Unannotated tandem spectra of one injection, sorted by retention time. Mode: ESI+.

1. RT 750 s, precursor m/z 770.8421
large (over 33%): 226.9509 362.9247
medium (8 to 33%): 123.0405 158.9615 216.9207 283.1188 294.9357 430.9158
small (up to 8%): 197.0730 200.9517 211.0895 218.9169 235.1237 237.1030 251.1254 265.1084 277.1415 336.9233 352.9001 355.1773 397.1983 411.1965 427.1910 432.9142 472.9161 643.3317 734.8159 767.3759

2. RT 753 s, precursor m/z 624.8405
large (over 33%): 622.0281
medium (8 to 33%): 216.9206 226.9518 540.0084 623.0287
small (up to 8%): 90.9757 123.0412 137.0560 158.9614 164.0813 218.9196 283.1211 541.0070 558.0149

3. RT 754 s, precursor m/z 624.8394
large (over 33%): 622.0277
medium (8 to 33%): 216.9221 226.9512 540.0044 623.0326
small (up to 8%): 80.9477 90.9750 158.9619 200.9530 218.9209 235.1289 237.1053

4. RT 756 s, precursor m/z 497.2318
large (over 33%): 90.9763 158.9631 226.9525
medium (8 to 33%): 121.0627 123.0415 179.0703 179.1037 181.0831 251.1226
small (up to 8%): 83.0590 137.0543 193.0850 209.0715 219.0927 223.0966 235.1251 253.1050 253.1387 279.1175 279.1548 283.1132 293.1400 295.1515 318.7869 321.1687 367.1902 433.2900 495.2434

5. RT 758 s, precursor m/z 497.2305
large (over 33%): 90.9763 158.9630 226.9512
medium (8 to 33%): 121.0614 123.0422 181.0854 197.0747 237.1071 295.1513
small (up to 8%): 83.0589 91.9813 137.0536 150.0643 163.0723 169.0834 191.0726 193.0859 209.0804 235.1291 239.0868 251.1239 253.1101 274.8054 283.1140 325.2073 363.7935 365.1597 495.3029

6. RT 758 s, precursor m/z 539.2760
large (over 33%): 200.9509
medium (8 to 33%): 64.9776 80.9473 90.9757 123.0420 179.0718 179.1015 197.0815 209.0766 223.0980 235.1320 237.1072 253.1384 256.2610 293.1336 311.2942 537.2542
small (up to 8%): 125.0221 158.9620 163.0697 165.0547 165.0871 181.0821 193.0837 219.0994 257.2729 284.2917 295.1105

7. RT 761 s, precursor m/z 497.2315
large (over 33%): 90.9767 158.9642 226.9526
medium (8 to 33%): 123.0403 137.0549 181.0843 193.0834 237.1069
small (up to 8%): 124.0521 161.0173 163.0679 177.0875 179.0605 194.0907 206.0931 219.0972 223.0951 225.0787 235.0943 238.1087 251.0889 253.1044 307.1497 321.1961 408.7969

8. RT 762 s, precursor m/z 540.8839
large (over 33%): 200.9515
medium (8 to 33%): 64.9780 90.9749 123.0406 158.9624 177.0850 181.0830 226.9565 235.1337 237.1097 251.1264 256.2627 283.2678 284.2956 295.1544 309.1702 311.2950 336.9243 539.2747
small (up to 8%): 97.0645 137.0587 165.0525 167.0695 223.0927 293.1329 311.1471 409.2117 539.3328

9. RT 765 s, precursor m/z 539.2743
large (over 33%): 200.9513
medium (8 to 33%): 123.0410 158.9623 197.0746 209.0807 237.1123 251.1220 311.1418 311.2977 537.2518
small (up to 8%): 64.9778 90.9768 132.9849 179.0684 221.1127 253.1018 256.2635 267.1160 271.1277 305.1333 336.8008 336.9266 351.1848 367.1673 407.2037 420.2113 536.6104 539.2718

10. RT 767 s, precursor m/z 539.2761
large (over 33%): 200.9524
medium (8 to 33%): 64.9790 90.9766 123.0398 158.9660 163.0741 179.0691 207.0979 209.0786 235.1264 237.1094 251.1205 253.1380 256.2616 293.1381 537.2614
small (up to 8%): 148.9405 194.0821 195.0970 198.0801 201.9510 221.1176 253.0922 275.1627 284.2950 311.2883 322.1787 363.1768

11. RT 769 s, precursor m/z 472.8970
large (over 33%): 200.9520
medium (8 to 33%): 123.0395 211.0890 471.2014 471.3287
small (up to 8%): 64.9779 132.9911 193.0793 267.1319 285.1245 335.1009 339.1387 340.1468 417.2588

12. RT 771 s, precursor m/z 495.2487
large (over 33%): 90.9765 158.9631
medium (8 to 33%): 121.0622 123.0401 137.0565 163.0751 179.0702 226.9512
small (up to 8%): 83.0604 197.0786 205.0836 209.0791 219.0956 221.1140 227.0865 235.1310 237.1080 239.0860 263.1624 289.1451 318.7876 333.0515 349.1541 419.2082 435.2079 492.2994 493.2229 493.2634

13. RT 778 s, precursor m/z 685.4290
large (over 33%): 685.4355
medium (8 to 33%): 216.9235 226.9496
small (up to 8%): 90.9784 119.0081 123.0424 137.0580 158.9649 181.0833 193.0891 195.0995 197.0790 200.9525 207.0933 209.0805 218.9159 223.0935 235.1305 237.1073 243.9340 253.1050 276.8734 291.1462 309.1601 311.1449 425.2135 683.6298

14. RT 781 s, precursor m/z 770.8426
large (over 33%): 226.9506
medium (8 to 33%): 158.9650 362.9255 430.9109
small (up to 8%): 90.9757 181.0817 195.0637 200.9523 219.1332 237.1099 253.1438 294.9354 295.1533 409.1935 498.8921 503.2326 515.4698 767.6533 767.7227

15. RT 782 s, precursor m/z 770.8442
large (over 33%): 226.9517
medium (8 to 33%): 90.9756 158.9637 362.9265 430.9152
small (up to 8%): 104.9920 163.0347 164.0781 179.0693 197.0759 216.9211 237.1096 243.9380 294.9388 309.1631 335.1847 368.8860 369.8901 431.9144 448.1963 498.8955

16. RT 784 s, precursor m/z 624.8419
large (over 33%): 622.0294
medium (8 to 33%): 158.9630 216.9230 226.9519 540.0053 623.0267
small (up to 8%): 123.0410 200.9505 218.9181 331.9570 352.8956 477.9948

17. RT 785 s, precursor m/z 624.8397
large (over 33%): 622.0286
medium (8 to 33%): 158.9639 216.9219 226.9511 540.0067 623.0318
small (up to 8%): 90.9772 123.0406 125.9898 200.9508 218.9181 477.9907 558.0207

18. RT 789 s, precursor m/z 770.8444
large (over 33%): 226.9507 362.9254
medium (8 to 33%): 158.9623 294.9370 430.9131
small (up to 8%): 90.9773 363.9281 498.8999

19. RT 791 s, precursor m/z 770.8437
large (over 33%): 226.9507 362.9258
medium (8 to 33%): 158.9622 294.9407 430.9148
small (up to 8%): 200.9534 227.9564 498.9003

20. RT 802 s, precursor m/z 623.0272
large (over 33%): 540.0042 623.0314
medium (8 to 33%): 475.9951 477.9904 541.0099 558.0148
small (up to 8%): 289.9416 331.9511 353.9557 393.9713 413.9730 415.9752 416.9539 455.9906 457.9844

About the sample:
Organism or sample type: Homo sapiens
Mass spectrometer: maXis
Material: feces
Clinical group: Crohn's disease
Title: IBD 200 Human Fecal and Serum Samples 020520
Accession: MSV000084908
